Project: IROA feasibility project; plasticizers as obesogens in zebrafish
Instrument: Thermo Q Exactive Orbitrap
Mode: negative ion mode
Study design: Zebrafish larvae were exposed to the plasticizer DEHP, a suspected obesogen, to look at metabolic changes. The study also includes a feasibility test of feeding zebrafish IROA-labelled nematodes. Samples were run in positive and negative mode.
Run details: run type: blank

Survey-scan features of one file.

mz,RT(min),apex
100.988,4.94,7.8e4
231.955,4.94,1.2e4
90.980,4.95,1.6e4
100.988,4.95,7.1e4
206.972,4.95,1.2e4
374.912,4.96,2.5e4
160.918,4.96,1.9e4
299.859,4.96,1.4e4
100.988,4.97,7.8e4
298.916,4.97,2.4e4
227.900,4.97,1.3e4
642.857,4.98,1.4e4
89.024,4.98,3.4e4
116.035,4.98,1.5e4
202.950,4.99,1.1e4
178.884,4.99,1.3e4
536.897,5.00,1.6e4
156.962,5.00,2.6e4
219.893,5.00,2.4e4
254.884,5.01,1.4e4
231.978,5.01,2.1e4
129.976,5.02,1.5e4
117.016,5.02,1.5e4
199.936,5.02,1.5e4
316.947,5.03,1.4e4
196.941,5.04,1.9e4
117.114,5.04,1.7e4
116.850,5.04,1.2e4
94.980,5.04,1.6e4
308.915,5.04,2.6e4
128.035,5.04,1.5e4
119.947,5.04,1.5e4
238.877,5.05,2.4e4
286.933,5.05,1.8e4
129.976,5.05,1.4e4
229.963,5.05,2.1e4
304.914,5.05,4.0e4
146.966,5.05,1.2e4
256.902,5.06,2.2e4
197.940,5.06,1.5e4
